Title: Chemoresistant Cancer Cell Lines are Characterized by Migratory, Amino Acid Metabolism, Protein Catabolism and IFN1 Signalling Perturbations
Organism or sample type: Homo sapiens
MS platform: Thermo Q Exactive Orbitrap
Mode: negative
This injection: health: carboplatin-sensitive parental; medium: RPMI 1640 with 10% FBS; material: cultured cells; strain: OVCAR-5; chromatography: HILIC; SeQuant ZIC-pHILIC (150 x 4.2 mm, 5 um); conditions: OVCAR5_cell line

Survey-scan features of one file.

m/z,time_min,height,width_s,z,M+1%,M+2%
152.002,10.48,4.7e5,9,-,-,-
127.305,10.50,9.0e5,15,-,-,-
221.811,10.50,5.5e5,19,-,-,-
472.022,10.50,4.9e5,10,-,-,-
199.170,10.50,4.3e5,37,-,-,-
287.797,10.50,3.5e5,49,-,-,-
498.725,10.50,3.4e5,7,-,-,-
128.054,10.51,2.7e6,5,-,-,-
416.898,10.51,7.2e5,12,-,-,-
509.962,10.51,4.2e5,17,-,-,-
223.810,10.51,3.5e5,8,-,-,-
470.023,10.53,1.5e6,19,-,-,-
317.867,10.53,6.6e5,15,-,-,-
129.027,10.53,4.1e5,9,-,-,-
511.960,10.53,3.6e5,5,-,-,-
103.040,10.53,3.1e5,17,-,-,-
275.855,10.54,3.7e5,17,-,-,-
128.011,10.57,6.1e5,5,-,-,-
207.959,10.57,3.7e5,9,-,-,-
221.947,10.59,3.6e5,12,-,-,-
89.030,10.59,3.2e5,26,-,-,-
89.014,10.59,2.8e5,15,-,-,-
267.073,10.59,2.7e5,11,-,-,-
187.097,10.60,3.3e5,9,-,-,-
450.086,10.62,3.6e5,4,-,-,-
254.951,10.62,3.2e5,6,-,-,-
103.999,10.62,2.6e5,55,-,-,-
252.952,10.63,6.3e5,8,-,-,-
89.017,10.65,3.3e5,12,-,-,-
328.665,10.66,4.8e5,15,-,-,-
128.053,10.68,6.7e5,3,-,-,-
208.833,10.68,3.8e5,35,-,-,-
337.010,10.69,6.7e5,19,-,-,-
149.045,10.69,3.0e5,16,-,-,-
224.802,10.71,4.3e5,16,-,-,-
515.327,10.72,1.3e6,22,1,25,-
321.051,10.72,1.2e6,8,-,-,-
740.495,10.72,1.2e6,22,-,-,-
323.049,10.72,4.9e5,6,-,-,-
339.008,10.72,3.8e5,14,-,-,-
452.331,10.74,1.1e6,20,-,-,-
372.221,10.74,4.7e5,18,-,-,-
130.076,10.74,3.3e5,4,-,-,-
187.072,10.74,2.8e5,14,-,-,-
130.097,10.75,4.8e5,13,-,-,-
327.881,10.75,4.6e5,15,-,-,-
320.914,10.75,3.3e5,13,-,-,-
130.067,10.75,2.7e5,9,-,-,-
205.865,10.75,2.7e5,5,-,-,-
89.033,10.75,2.6e5,12,-,-,-
225.006,10.77,7.3e5,9,-,-,-
89.018,10.77,3.2e5,12,-,-,-
407.848,10.77,2.7e5,18,-,-,-
178.072,10.78,2.1e6,11,1,8,-
227.986,10.78,2.1e6,11,1,8,79
137.104,10.78,2.1e6,14,-,-,-
323.103,10.78,1.2e6,9,1,21,50
210.019,10.78,6.8e5,11,-,-,-
171.066,10.78,4.9e5,18,-,-,-
325.884,10.78,3.5e5,11,-,-,-
227.005,10.78,3.4e5,10,-,-,-
231.980,10.78,2.5e5,14,-,-,-
116.071,10.80,1.4e6,24,-,-,-
318.916,10.80,7.5e5,15,-,-,-
316.918,10.80,6.3e5,15,-,-,-
741.497,10.80,5.8e5,19,-,-,-
212.008,10.80,3.7e5,15,-,-,-
131.085,10.80,2.6e5,14,-,-,-
237.124,10.80,2.6e5,20,-,-,-
739.497,10.81,1.3e6,34,-,-,-
159.887,10.81,9.9e5,23,-,-,-
138.860,10.81,9.0e5,18,-,-,-
293.176,10.81,5.3e5,72,-,-,-
115.040,10.81,2.8e5,10,-,-,-
329.879,10.81,2.7e5,12,-,-,-
677.496,10.83,8.7e5,18,1,39,-
210.011,10.83,6.0e5,17,-,-,-
203.854,10.83,3.9e5,55,-,-,-
238.108,10.83,3.1e5,23,-,-,-
341.060,10.84,3.4e5,10,-,-,-
238.756,10.86,9.6e5,75,-,-,-
226.164,10.86,6.9e5,47,-,-,-
205.852,10.86,4.7e5,56,-,-,-
205.868,10.86,4.5e5,8,-,-,-
205.812,10.86,4.3e5,19,-,-,-
203.869,10.86,3.7e5,17,-,-,-
325.692,10.86,3.4e5,20,-,-,-
205.800,10.86,3.3e5,14,-,-,-
409.846,10.86,2.7e5,15,-,-,-
589.199,10.87,5.6e5,41,-,-,-
339.062,10.87,5.0e5,12,-,-,-
116.035,10.89,1.3e6,20,-,-,-
297.766,10.89,7.1e5,115,-,-,-
139.897,10.89,3.8e5,14,-,-,-
598.382,10.90,1.1e6,21,-,-,-
103.015,10.90,6.4e5,13,-,-,-
218.793,10.90,4.2e5,34,-,-,-
228.908,10.90,4.0e5,13,-,-,-
212.800,10.92,2.2e6,32,-,-,-
293.099,10.92,4.1e5,9,-,-,-
343.840,10.92,4.0e5,12,-,-,-
299.763,10.92,3.0e5,14,-,-,-
313.733,10.92,2.9e5,19,-,-,-
270.963,10.92,2.9e5,15,-,-,-
98.025,10.92,2.6e5,15,-,-,-
324.757,10.92,2.5e5,11,-,-,-
131.010,10.94,1.5e6,15,-,-,-
303.730,10.94,4.6e5,65,-,-,-
345.838,10.94,3.1e5,16,-,-,-
259.130,10.94,2.7e5,22,-,-,-
192.033,10.95,1.1e6,19,-,-,-
355.020,10.95,8.9e5,11,1,16,-
293.770,10.95,6.0e5,69,-,-,-
189.837,10.95,4.0e5,17,-,-,-
339.984,10.95,2.7e5,8,-,-,-
225.978,10.97,5.4e5,10,-,-,-
233.827,10.97,3.2e5,18,-,-,-
599.385,10.97,3.1e5,22,-,-,-
203.067,10.98,8.9e5,25,-,-,-
230.905,10.98,3.8e5,13,-,-,-
341.842,10.98,3.5e5,10,-,-,-
168.028,10.98,3.2e5,16,-,-,-
357.019,11.00,6.7e5,17,-,-,-
126.019,11.00,3.9e5,18,-,-,-
583.345,11.00,3.6e5,15,-,-,-
187.839,11.01,4.4e5,16,-,-,-
382.701,11.01,2.8e5,22,-,-,-
231.829,11.01,2.7e5,16,-,-,-
165.077,11.03,1.2e6,14,-,-,-
322.759,11.03,2.8e5,23,-,-,-
144.030,11.04,9.8e5,16,-,-,-
247.939,11.07,9.4e5,25,-,-,-
175.061,11.09,3.6e5,39,-,-,-
600.379,11.09,2.7e5,12,-,-,-
227.976,11.10,4.1e5,18,-,-,-
585.203,11.12,1.2e6,36,1,32,97
492.594,11.12,6.6e5,17,-,-,-
490.596,11.12,5.1e5,18,-,-,-
494.592,11.12,4.4e5,13,-,-,-
563.560,11.12,4.1e5,16,-,-,-
176.071,11.12,3.1e5,39,-,-,-
119.035,11.13,5.4e5,15,-,-,-
359.016,11.13,4.5e5,9,-,-,-
561.562,11.15,4.1e5,19,-,-,-
154.057,11.16,6.8e5,13,-,-,-
205.864,11.18,4.0e5,9,-,-,-
307.867,11.18,2.6e5,14,-,-,-
565.558,11.19,2.9e5,31,-,-,-
145.029,11.22,1.1e6,5,-,-,-
145.074,11.22,3.9e5,6,-,-,-
144.975,11.24,5.5e5,75,-,-,-
376.118,11.27,3.2e5,13,-,-,-
189.040,11.28,1.7e6,15,-,-,-
232.064,11.28,4.8e5,20,-,-,-
168.050,11.28,3.4e5,65,-,-,-
118.933,11.28,2.7e5,56,-,-,-
176.002,11.30,7.6e5,12,-,-,-
288.936,11.30,2.8e5,11,-,-,-
145.098,11.30,2.5e5,10,-,-,-
286.939,11.31,3.6e5,16,-,-,-
196.832,11.33,3.3e5,6,-,-,-
225.064,11.34,2.6e5,10,-,-,-
203.082,11.36,2.8e6,16,1,11,-
216.795,11.37,2.6e6,21,-,-,-
218.793,11.37,7.4e5,17,-,-,-
314.694,11.37,3.9e5,17,-,-,-
215.110,11.37,3.7e5,20,-,-,-
312.698,11.37,3.3e5,13,-,-,-
206.047,11.37,2.7e5,18,-,-,-
597.386,11.39,6.2e5,25,-,-,-
364.082,11.39,2.5e5,7,-,-,-
203.869,11.40,4.1e5,8,-,-,-
305.728,11.40,4.0e5,21,-,-,-
205.868,11.40,3.4e5,18,-,-,-
366.140,11.40,2.5e5,5,-,-,-
187.097,11.42,3.4e5,26,-,-,-
325.691,11.44,2.6e5,16,-,-,-
145.003,11.45,4.8e5,9,-,-,-
283.078,11.45,3.3e5,14,-,-,-
394.660,11.45,2.6e5,41,-,-,-
167.057,11.47,4.7e5,45,-,-,-
245.950,11.47,3.9e5,15,-,-,-
145.028,11.48,1.2e6,13,-,-,-
194.834,11.48,2.7e5,20,-,-,-
741.497,11.50,4.6e5,26,-,-,-
213.790,11.53,5.1e5,13,-,-,-
270.971,11.53,4.9e5,11,-,-,-
371.862,11.53,3.5e5,10,-,-,-
143.919,11.54,9.5e5,12,-,-,-
526.459,11.54,3.2e5,14,-,-,-
141.920,11.56,1.8e6,15,-,-,-
369.864,11.56,8.2e5,8,-,-,-
145.005,11.56,8.0e5,5,-,-,-
532.451,11.56,7.1e5,11,-,-,-
256.236,11.56,4.6e5,41,-,-,-
321.696,11.56,4.5e5,17,-,-,-
492.594,11.56,4.2e5,5,-,-,-
241.816,11.56,3.7e5,6,-,-,-
286.802,11.57,2.5e6,9,-,-,-
271.966,11.57,2.3e6,19,-,-,-
263.778,11.57,1.1e6,15,-,-,-
530.454,11.57,6.4e5,11,-,-,-
357.681,11.57,6.4e5,10,-,-,-
384.699,11.57,5.3e5,25,-,-,-
359.679,11.57,5.3e5,15,-,-,-
239.819,11.57,3.2e5,13,-,-,-
337.752,11.57,3.1e5,11,-,-,-
534.449,11.57,2.9e5,7,-,-,-
284.804,11.59,2.2e6,11,-,-,-
288.800,11.59,9.7e5,12,-,-,-
248.819,11.59,7.0e5,15,-,-,-
211.792,11.59,3.8e5,14,-,-,-
249.781,11.59,3.4e5,33,-,-,-
124.991,11.59,3.1e5,7,-,-,-
430.558,11.59,3.0e5,12,-,-,-
292.784,11.60,3.8e5,7,-,-,-
145.013,11.60,3.3e5,10,-,-,-
163.882,11.62,1.3e6,22,-,-,-
230.028,11.62,1.3e6,19,-,-,-
232.851,11.62,9.5e5,15,-,-,-
123.989,11.62,8.2e5,15,-,-,-
367.866,11.62,4.4e5,15,-,-,-
137.954,11.62,3.9e5,10,-,-,-
221.789,11.62,3.6e5,21,-,-,-
341.748,11.62,3.1e5,7,-,-,-
252.814,11.62,2.9e5,11,-,-,-
154.087,11.62,2.6e5,31,-,-,-
146.965,11.63,2.1e6,15,-,-,-
251.889,11.63,1.5e6,10,-,-,-
253.888,11.63,1.1e6,10,-,-,-
250.817,11.63,1.0e6,13,-,-,-
386.697,11.63,4.9e5,25,-,-,-
339.750,11.63,4.4e5,15,-,-,-
319.786,11.63,3.8e5,11,-,-,-
230.853,11.65,8.3e5,15,-,-,-
248.893,11.65,5.7e5,8,-,-,-
224.871,11.66,5.6e5,6,-,-,-
273.076,11.66,3.9e5,12,-,-,-
288.156,11.68,7.4e5,15,-,-,-
275.943,11.68,5.8e5,10,-,-,-
222.874,11.68,5.7e5,8,-,-,-
151.026,11.69,2.8e6,12,-,-,-
515.327,11.69,1.5e6,34,-,-,-
321.784,11.69,5.4e5,11,-,-,-
509.746,11.69,4.4e5,20,-,-,-
226.868,11.69,3.5e5,5,-,-,-
121.050,11.72,1.7e6,10,-,-,-
145.022,11.72,1.1e6,12,-,-,-
146.082,11.72,7.7e5,10,-,-,-
208.046,11.74,6.9e5,15,-,-,-
248.924,11.74,4.7e5,15,-,-,-
229.791,11.74,2.9e5,5,-,-,-
740.494,11.75,1.2e6,29,-,-,-
145.118,11.75,5.4e5,16,-,-,-
513.742,11.80,8.2e5,32,-,-,-
511.744,11.80,8.1e5,30,-,-,-
98.967,11.80,4.2e5,29,-,-,-
180.033,11.81,1.1e6,18,-,-,-
516.330,11.81,3.6e5,12,-,-,-
145.939,11.83,1.2e6,13,-,-,-
359.006,11.83,3.6e5,11,-,-,-
335.877,11.84,2.4e6,27,-,-,-
243.062,11.86,1.1e6,14,-,-,-
426.808,11.86,6.3e5,27,-,-,-
312.697,11.86,4.3e5,5,-,-,-
313.090,11.87,1.7e6,18,-,-,-
229.033,11.87,7.0e5,28,-,-,-
344.842,11.89,2.4e6,18,-,-,-
123.906,11.89,5.6e5,15,-,-,-
127.040,11.90,1.9e6,33,-,-,-
293.175,11.90,5.1e5,16,-,-,-
92.067,11.90,3.9e5,33,-,-,-
530.454,11.92,1.2e6,14,-,-,-
526.459,11.92,5.4e5,13,-,-,-
340.847,11.93,2.5e6,16,-,-,-
208.970,11.93,1.1e6,19,-,-,-
144.173,11.93,1.0e6,10,-,-,-
145.936,11.93,8.9e5,10,-,-,-
221.811,11.93,5.8e5,34,-,-,-
295.905,11.95,9.7e5,21,-,-,-
207.051,11.95,7.4e5,22,-,-,-
346.840,11.95,6.2e5,14,-,-,-
297.903,11.95,6.0e5,31,-,-,-
89.027,11.95,5.6e5,20,-,-,-
420.813,11.96,2.1e6,28,-,-,-
356.138,11.96,7.5e5,23,-,-,-
291.108,11.96,6.5e5,16,-,-,-
198.865,11.96,6.1e5,113,-,-,-
206.972,11.98,2.7e6,23,-,-,-
246.944,11.98,2.7e6,22,-,-,-
334.657,11.98,2.3e6,33,-,-,-
424.810,11.98,2.0e6,30,-,-,-
328.664,11.98,1.3e6,34,-,-,-
102.064,11.98,1.3e6,26,-,-,-
336.654,11.98,8.1e5,35,-,-,-
532.451,11.98,7.4e5,29,-,-,-
335.072,11.98,6.9e5,24,-,-,-
534.448,11.98,4.9e5,10,-,-,-
167.032,12.00,2.1e6,25,-,-,-
145.006,12.00,1.7e6,11,-,-,-
145.940,12.00,1.3e6,5,-,-,-
144.169,12.00,1.3e6,7,-,-,-
107.934,12.00,1.3e6,162,-,-,-
528.456,12.00,9.5e5,24,-,-,-
597.386,12.03,1.3e6,17,-,-,-
207.025,12.04,7.1e5,24,-,-,-
199.134,12.04,4.2e5,17,-,-,-
199.170,12.06,4.2e5,43,-,-,-
145.014,12.07,4.1e5,12,-,-,-
256.236,12.07,3.9e5,32,-,-,-
187.097,12.07,2.9e5,14,-,-,-
218.793,12.09,8.1e5,33,-,-,-
586.206,12.09,5.4e5,33,-,-,-
175.061,12.09,4.3e5,8,-,-,-
122.085,12.10,1.5e6,14,-,-,-
224.801,12.10,3.3e5,15,-,-,-
312.701,12.12,3.1e5,11,-,-,-
272.996,12.13,5.3e5,16,-,-,-
430.558,12.13,3.4e5,12,-,-,-
321.696,12.15,5.4e5,18,-,-,-
293.175,12.16,4.6e5,25,-,-,-
384.699,12.16,3.7e5,9,-,-,-
149.045,12.16,3.3e5,10,-,-,-
216.795,12.18,2.8e6,30,-,-,-
145.035,12.18,8.5e5,5,-,-,-
213.970,12.18,5.5e5,12,-,-,-
215.967,12.18,4.9e5,8,-,-,-
303.730,12.18,3.5e5,9,-,-,-
323.694,12.18,3.3e5,19,-,-,-
314.694,12.19,3.5e5,10,-,-,-
305.728,12.19,3.4e5,15,-,-,-
187.108,12.19,3.3e5,15,-,-,-
202.899,12.19,3.1e5,15,-,-,-
168.050,12.19,2.7e5,17,-,-,-
131.090,12.19,2.7e5,5,-,-,-
154.087,12.19,2.5e5,11,-,-,-
226.164,12.21,5.7e5,23,-,-,-
276.713,12.21,3.8e5,15,-,-,-
400.129,12.24,6.1e5,15,-,-,-
205.812,12.25,3.1e5,5,-,-,-
205.816,12.27,2.5e5,5,-,-,-
250.036,12.28,3.6e5,22,-,-,-
315.731,12.28,3.1e5,14,-,-,-
203.854,12.28,2.8e5,10,-,-,-
105.019,12.30,5.1e5,14,-,-,-
372.221,12.30,2.9e5,23,-,-,-
677.495,12.31,8.0e5,19,-,-,-
98.967,12.33,4.6e5,18,-,-,-
587.201,12.34,1.7e6,20,-,-,-
311.850,12.34,4.3e5,9,-,-,-
305.869,12.34,4.3e5,15,-,-,-
251.101,12.34,3.9e5,14,-,-,-
215.949,12.34,3.3e5,10,-,-,-
290.088,12.34,3.2e5,13,-,-,-
389.820,12.34,2.6e5,4,-,-,-
585.203,12.36,1.6e6,21,-,-,-
740.495,12.36,1.1e6,13,1,36,-
193.988,12.36,3.4e5,9,-,-,-
91.040,12.36,2.5e5,17,-,-,-
211.954,12.37,2.7e6,10,-,-,-
213.952,12.37,1.9e6,10,-,-,-
302.885,12.37,1.3e6,15,-,-,-
304.883,12.37,4.8e5,15,-,-,-
678.499,12.37,4.1e5,21,-,-,-
407.657,12.37,3.9e5,24,-,-,-
171.066,12.37,3.7e5,8,-,-,-
516.330,12.37,3.0e5,16,-,-,-
195.977,12.37,2.5e5,8,-,-,-
179.056,12.39,8.8e5,9,-,-,-
120.070,12.39,8.4e5,12,-,-,-
260.012,12.39,7.8e5,14,-,-,-
487.304,12.39,6.5e5,14,1,34,45
170.996,12.39,3.4e5,16,-,-,-
494.592,12.39,3.0e5,15,-,-,-
238.031,12.40,4.6e5,12,-,-,-
696.143,12.40,4.2e5,10,-,-,-
325.984,12.42,4.6e5,18,-,-,-
291.093,12.42,2.5e5,7,-,-,-
300.887,12.43,8.6e5,14,-,-,-
588.204,12.43,5.9e5,13,-,-,-
391.817,12.43,4.7e5,14,-,-,-
145.023,12.45,7.5e5,11,-,-,-
154.048,12.45,7.4e5,12,-,-,-
145.018,12.45,5.4e5,6,-,-,-
144.173,12.45,4.3e5,18,-,-,-
463.029,12.45,3.2e5,10,-,-,-
397.057,12.45,3.2e5,7,-,-,-
206.950,12.45,2.7e5,18,-,-,-
597.386,12.46,1.2e6,11,1,52,-
96.970,12.46,1.0e6,83,-,-,-
145.098,12.46,7.9e5,4,-,-,-
307.867,12.46,6.1e5,24,-,-,-
145.936,12.46,4.4e5,15,-,-,-
198.038,12.46,3.3e5,14,-,-,-
206.047,12.46,2.5e5,35,-,-,-
589.199,12.48,7.2e5,19,-,-,-
292.784,12.48,3.5e5,11,-,-,-
297.903,12.48,3.4e5,11,-,-,-
333.879,12.49,2.8e6,11,-,-,-
246.944,12.49,2.0e6,15,-,-,-
